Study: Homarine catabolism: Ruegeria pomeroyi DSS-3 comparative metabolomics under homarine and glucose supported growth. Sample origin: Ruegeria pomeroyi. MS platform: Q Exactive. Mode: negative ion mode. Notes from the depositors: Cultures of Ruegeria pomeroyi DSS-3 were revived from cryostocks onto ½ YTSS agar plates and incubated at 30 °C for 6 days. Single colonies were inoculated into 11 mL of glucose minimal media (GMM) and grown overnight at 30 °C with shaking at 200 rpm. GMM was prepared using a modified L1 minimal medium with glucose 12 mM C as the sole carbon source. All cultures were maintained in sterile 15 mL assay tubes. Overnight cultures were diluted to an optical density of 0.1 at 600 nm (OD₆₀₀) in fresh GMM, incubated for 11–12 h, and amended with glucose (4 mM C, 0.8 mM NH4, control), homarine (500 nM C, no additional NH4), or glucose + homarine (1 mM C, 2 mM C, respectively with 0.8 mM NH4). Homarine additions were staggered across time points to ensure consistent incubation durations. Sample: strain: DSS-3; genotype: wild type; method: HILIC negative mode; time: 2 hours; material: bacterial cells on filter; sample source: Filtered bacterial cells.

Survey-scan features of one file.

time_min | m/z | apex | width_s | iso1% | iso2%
22.92 | 82.9597 | 6.0e4 | 15 | - | -
22.92 | 165.0185 | 4.0e4 | 9 | - | -
22.92 | 215.0684 | 3.8e4 | 12 | - | -
22.93 | 228.0698 | 5.6e4 | 38 | - | -
22.95 | 109.0032 | 5.8e4 | 12 | - | -
22.95 | 196.0723 | 5.7e4 | 10 | - | -
22.95 | 229.0842 | 5.0e4 | 12 | - | -
22.97 | 61.0012 | 1.9e5 | 8 | - | -
22.97 | 186.0779 | 1.8e5 | 101 | - | -
22.97 | 121.0590 | 7.3e4 | 17 | - | -
22.97 | 107.0369 | 7.2e4 | 11 | - | -
22.97 | 139.0615 | 5.5e4 | 8 | - | -
22.97 | 314.8863 | 5.4e4 | 30 | - | -
22.97 | 110.0368 | 5.1e4 | 4 | - | -
22.97 | 163.0506 | 5.0e4 | 17 | - | -
22.97 | 198.9537 | 3.9e4 | 7 | - | -
22.97 | 155.0355 | 3.8e4 | 7 | - | -
22.98 | 141.0005 | 9.4e4 | 32 | - | -
22.98 | 157.0112 | 5.8e4 | 129 | - | -
22.98 | 238.8886 | 5.1e4 | 26 | - | -
23.00 | 100.0392 | 1.3e5 | 16 | - | -
23.00 | 128.0092 | 5.7e4 | 20 | - | -
23.01 | 93.0195 | 6.4e4 | 9 | - | -
23.03 | 61.0087 | 6.4e4 | 26 | - | -
23.04 | 90.0085 | 2.6e5 | 25 | - | -
23.04 | 68.0242 | 6.8e4 | 9 | - | -
23.04 | 148.0619 | 6.3e4 | 22 | - | -
23.04 | 93.0275 | 5.9e4 | 11 | - | -
23.04 | 123.0666 | 5.6e4 | 11 | - | -
23.04 | 61.0368 | 5.6e4 | 7 | - | -
23.04 | 240.0892 | 5.6e4 | 18 | - | -
23.04 | 84.0443 | 5.6e4 | 9 | - | -
23.04 | 215.0934 | 4.4e4 | 7 | - | -
23.04 | 192.0410 | 3.7e4 | 5 | - | -
23.06 | 196.9352 | 6.5e4 | 21 | - | -
23.07 | 122.9665 | 1.3e5 | 30 | - | -
23.07 | 158.0716 | 6.7e4 | 44 | - | -
23.07 | 204.9129 | 4.2e4 | 6 | - | -
23.09 | 61.0263 | 6.8e4 | 37 | - | -
23.09 | 80.0110 | 5.4e4 | 11 | - | -
23.09 | 151.0697 | 5.1e4 | 12 | - | -
23.11 | 328.9252 | 1.1e5 | 51 | - | -
23.11 | 156.9957 | 5.3e4 | 6 | - | -
23.11 | 103.0389 | 4.5e4 | 8 | - | -
23.12 | 61.0166 | 2.0e5 | 11 | - | -
23.12 | 254.9191 | 5.8e4 | 25 | - | -
23.14 | 74.9926 | 1.4e5 | 79 | - | -
23.14 | 144.9745 | 6.8e4 | 77 | - | -
23.14 | 225.0891 | 4.8e4 | 15 | - | -
23.15 | 61.0142 | 8.8e4 | 59 | - | -
23.15 | 116.9585 | 6.0e4 | 9 | - | -
23.17 | 63.9994 | 7.6e4 | 253 | - | -
23.20 | 228.9317 | 8.8e4 | 68 | - | -
23.20 | 243.0999 | 8.0e4 | 8 | - | -
23.20 | 237.1244 | 5.3e4 | 34 | - | -
23.20 | 93.0196 | 4.8e4 | 12 | - | -
23.20 | 231.0996 | 4.2e4 | 7 | - | -
23.20 | 258.0998 | 3.7e4 | 6 | - | -
23.22 | 112.9845 | 3.0e5 | 5 | - | -
23.22 | 103.0290 | 5.3e4 | 7 | - | -
23.22 | 171.0405 | 5.0e4 | 18 | - | -
23.22 | 140.0343 | 4.3e4 | 10 | - | -
23.23 | 61.9981 | 1.0e5 | 18 | - | -
23.23 | 230.1045 | 6.4e4 | 49 | - | -
23.23 | 188.9538 | 4.8e4 | 6 | - | -
23.25 | 61.0359 | 1.3e5 | 24 | - | -
23.25 | 210.0782 | 6.9e4 | 57 | - | -
23.25 | 196.0622 | 6.8e4 | 5 | - | -
23.25 | 174.0302 | 5.4e4 | 8 | - | -
23.25 | 131.0433 | 4.7e4 | 8 | - | -
23.26 | 146.0715 | 1.6e5 | 41 | - | -
23.26 | 406.9025 | 7.2e4 | 69 | - | -
23.28 | 178.0252 | 4.9e4 | 5 | - | -
23.30 | 164.0569 | 7.3e4 | 23 | - | -
23.31 | 122.0713 | 8.0e4 | 12 | - | -
23.31 | 138.0380 | 6.3e4 | 14 | - | -
23.31 | 293.1760 | 6.2e4 | 46 | - | -
23.31 | 122.0430 | 5.9e4 | 29 | - | -
23.31 | 314.8863 | 5.0e4 | 11 | - | -
23.31 | 151.0253 | 3.9e4 | 8 | - | -
23.33 | 112.9845 | 3.7e5 | 20 | - | -
23.33 | 148.9610 | 5.8e4 | 6 | - | -
23.34 | 130.0136 | 7.1e4 | 14 | - | -
23.34 | 246.0998 | 6.9e4 | 10 | - | -
23.34 | 206.0567 | 6.0e4 | 25 | - | -
23.34 | 194.9054 | 5.4e4 | 6 | - | -
23.34 | 140.9646 | 5.0e4 | 13 | - | -
23.36 | 256.8905 | 9.7e4 | 8 | - | -
23.36 | 84.9895 | 6.1e4 | 31 | - | -
23.36 | 174.0415 | 4.4e4 | 13 | - | -
23.37 | 94.0035 | 3.2e5 | 14 | - | -
23.37 | 116.9274 | 1.3e5 | 35 | - | -
23.37 | 169.0511 | 6.4e4 | 24 | - | -
23.37 | 215.0684 | 4.1e4 | 8 | - | -
23.39 | 214.0809 | 1.5e5 | 21 | - | -
23.39 | 108.0385 | 1.2e5 | 59 | - | -
23.39 | 152.9264 | 4.2e4 | 11 | - | -
23.41 | 61.0088 | 9.7e4 | 23 | - | -
23.41 | 109.0225 | 6.6e4 | 13 | - | -
23.41 | 153.0490 | 5.4e4 | 14 | - | -
